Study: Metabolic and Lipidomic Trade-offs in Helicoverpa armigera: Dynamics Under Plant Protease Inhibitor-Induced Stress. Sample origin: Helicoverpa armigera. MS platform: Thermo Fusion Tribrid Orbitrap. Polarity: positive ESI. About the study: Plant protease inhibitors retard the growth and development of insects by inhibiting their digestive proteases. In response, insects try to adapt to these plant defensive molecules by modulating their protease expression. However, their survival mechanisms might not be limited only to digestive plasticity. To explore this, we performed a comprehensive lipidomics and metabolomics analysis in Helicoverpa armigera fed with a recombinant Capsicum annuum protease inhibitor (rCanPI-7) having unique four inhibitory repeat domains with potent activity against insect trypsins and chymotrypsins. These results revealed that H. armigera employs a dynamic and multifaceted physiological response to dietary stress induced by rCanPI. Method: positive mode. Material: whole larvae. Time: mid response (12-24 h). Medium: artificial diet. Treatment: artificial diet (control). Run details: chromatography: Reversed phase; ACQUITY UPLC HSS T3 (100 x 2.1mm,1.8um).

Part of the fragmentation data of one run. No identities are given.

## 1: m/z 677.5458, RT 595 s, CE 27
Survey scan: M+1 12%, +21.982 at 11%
[
184.072 <100>
185.076 <29>
186.076 <12>
86.096 <2>
]

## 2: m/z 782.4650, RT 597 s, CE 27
[
184.072 <100>
185.076 <23>
186.076 <9>
86.096 <3>
]

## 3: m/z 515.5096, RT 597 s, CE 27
[
515.510 <100>
285.268 <9>
257.265 <9>
258.268 <8>
284.265 <6>
256.262 <5>
286.270 <4>
229.234 <3>
313.299 <3>
259.271 <3>
228.230 <2>
283.262 <2>
230.237 <2>
312.296 <1>
314.302 <1>
231.240 <1>
]

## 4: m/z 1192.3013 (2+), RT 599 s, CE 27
[
802.530 <100>
619.466 <83>
743.457 <60>
146.981 <24>
803.535 <17>
86.096 <17>
744.460 <13>
173.497 <12>
597.487 <11>
638.448 <8>
173.506 <7>
620.470 <7>
697.519 <5>
408.331 <5>
1140.789 <5>
406.418 <5>
452.540 <4>
142.050 <4>
299.451 <4>
291.729 <4>
1134.447 <4>
465.790 <4>
1339.683 <4>
639.452 <4>
512.491 <4>
1987.011 <4>
123.696 <4>
567.548 <4>
]

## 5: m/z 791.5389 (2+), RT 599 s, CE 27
[
184.072 <100>
619.466 <33>
802.531 <22>
743.458 <18>
146.981 <11>
780.549 <9>
86.096 <6>
620.469 <6>
173.500 <5>
597.483 <4>
803.533 <4>
575.497 <4>
744.462 <4>
781.552 <3>
]

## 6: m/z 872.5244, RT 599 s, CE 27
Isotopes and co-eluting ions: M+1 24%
[
621.472 <100>
804.538 <63>
745.465 <55>
146.981 <47>
620.469 <26>
575.499 <18>
619.466 <17>
599.493 <17>
86.096 <16>
184.072 <10>
148.840 <10>
744.459 <7>
598.489 <7>
148.852 <6>
148.830 <5>
516.464 <4>
221.995 <3>
486.069 <3>
134.096 <3>
89.059 <3>
527.616 <3>
512.416 <3>
148.863 <3>
148.818 <3>
89.878 <3>
148.809 <3>
133.085 <3>
]

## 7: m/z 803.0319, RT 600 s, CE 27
[
619.466 <100>
146.981 <58>
620.469 <23>
743.458 <22>
597.484 <18>
86.096 <16>
184.072 <7>
744.461 <6>
598.488 <4>
463.219 <3>
465.234 <2>
]

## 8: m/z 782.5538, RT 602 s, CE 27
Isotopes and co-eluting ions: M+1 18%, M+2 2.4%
[
184.072 <100>
185.076 <23>
186.076 <8>
86.096 <3>
124.999 <2>
]

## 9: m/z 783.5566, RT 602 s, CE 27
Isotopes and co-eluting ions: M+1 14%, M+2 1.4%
[
184.072 <100>
185.076 <31>
186.076 <21>
86.096 <4>
124.999 <3>
187.080 <2>
]

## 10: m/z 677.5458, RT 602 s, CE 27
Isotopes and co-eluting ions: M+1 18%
[
184.072 <100>
185.076 <29>
186.076 <13>
518.481 <3>
86.096 <2>
]

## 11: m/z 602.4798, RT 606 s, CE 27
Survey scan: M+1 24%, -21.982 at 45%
[
602.479 <100>
320.225 <4>
319.222 <4>
137.059 <1>
549.484 <1>
321.237 <1>
322.241 <1>
95.085 <1>
]

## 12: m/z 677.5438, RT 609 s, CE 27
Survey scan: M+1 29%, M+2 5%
[
184.072 <100>
185.076 <29>
186.076 <12>
130.049 <11>
129.065 <8>
147.075 <7>
518.481 <3>
261.220 <3>
86.096 <2>
]

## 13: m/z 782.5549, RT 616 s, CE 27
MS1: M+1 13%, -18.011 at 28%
[
184.072 <100>
185.076 <17>
186.076 <7>
86.096 <3>
]

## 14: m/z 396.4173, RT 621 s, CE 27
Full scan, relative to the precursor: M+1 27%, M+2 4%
[
396.417 <100>
228.231 <2>
]

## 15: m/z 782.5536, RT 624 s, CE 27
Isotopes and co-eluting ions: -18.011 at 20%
[
184.072 <100>
185.075 <4>
86.096 <3>
]

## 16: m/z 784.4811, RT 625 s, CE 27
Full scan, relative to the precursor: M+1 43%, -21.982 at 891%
[
184.072 <100>
185.075 <24>
186.076 <9>
86.096 <3>
784.484 <2>
]

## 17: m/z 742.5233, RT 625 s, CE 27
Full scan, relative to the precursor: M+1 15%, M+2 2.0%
[
601.506 <100>
184.072 <16>
600.503 <13>
599.500 <9>
81.070 <5>
95.085 <5>
109.101 <3>
263.235 <3>
264.239 <3>
123.116 <3>
121.100 <2>
]

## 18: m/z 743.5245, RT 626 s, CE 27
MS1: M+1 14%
[
602.509 <100>
184.072 <41>
600.503 <24>
601.506 <18>
81.069 <6>
95.085 <5>
185.076 <4>
264.238 <3>
109.101 <3>
263.236 <3>
96.088 <3>
123.116 <3>
82.073 <2>
121.100 <2>
]

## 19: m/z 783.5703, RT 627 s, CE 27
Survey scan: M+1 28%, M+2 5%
[
184.073 <100>
185.075 <13>
86.096 <4>
125.000 <3>
]

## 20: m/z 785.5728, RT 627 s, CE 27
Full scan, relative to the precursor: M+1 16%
[
184.072 <100>
185.075 <35>
186.076 <25>
86.096 <4>
187.080 <3>
124.999 <2>
]

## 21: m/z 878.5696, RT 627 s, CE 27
[
601.515 <100>
95.085 <4>
81.070 <3>
121.100 <3>
109.101 <3>
135.116 <2>
]

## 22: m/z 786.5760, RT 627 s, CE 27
[
184.072 <100>
601.515 <49>
186.076 <40>
185.076 <40>
187.080 <8>
86.096 <4>
95.085 <3>
786.577 <2>
81.069 <2>
124.999 <2>
]

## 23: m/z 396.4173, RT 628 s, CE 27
[
396.417 <100>
228.231 <2>
173.498 <1>
]

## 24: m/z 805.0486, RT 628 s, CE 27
[
621.482 <100>
146.981 <61>
745.473 <25>
622.485 <22>
599.500 <20>
86.096 <15>
746.477 <6>
465.235 <5>
600.503 <4>
184.072 <2>
]

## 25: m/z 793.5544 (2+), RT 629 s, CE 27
[
184.072 <100>
621.481 <32>
804.546 <23>
745.473 <18>
782.565 <11>
146.981 <10>
86.096 <6>
805.550 <5>
622.485 <5>
599.499 <4>
746.476 <4>
783.567 <2>
]

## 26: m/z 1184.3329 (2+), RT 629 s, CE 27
[
184.072 <100>
804.546 <43>
621.481 <33>
782.565 <23>
745.473 <23>
146.981 <9>
86.096 <7>
805.549 <7>
622.485 <4>
746.477 <4>
599.500 <4>
783.567 <4>
]

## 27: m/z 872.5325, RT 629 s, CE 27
[
621.481 <100>
804.545 <53>
745.472 <49>
146.981 <35>
599.498 <19>
86.096 <14>
575.498 <6>
465.235 <4>
184.072 <4>
601.517 <4>
621.422 <3>
700.433 <2>
405.656 <2>
]

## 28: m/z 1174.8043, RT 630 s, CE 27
[
184.072 <100>
621.481 <73>
146.981 <32>
745.473 <31>
804.547 <30>
622.485 <23>
86.096 <14>
805.550 <13>
599.498 <12>
746.474 <12>
406.690 <4>
124.999 <3>
185.075 <3>
784.483 <3>
600.502 <3>
782.566 <3>
354.909 <2>
575.173 <2>
252.173 <2>
449.876 <2>
533.358 <2>
352.791 <2>
120.976 <2>
]

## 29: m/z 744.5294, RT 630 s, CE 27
[
184.072 <100>
603.512 <5>
86.096 <2>
601.507 <2>
]

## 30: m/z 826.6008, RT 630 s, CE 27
[
184.072 <100>
782.565 <6>
86.096 <3>
]
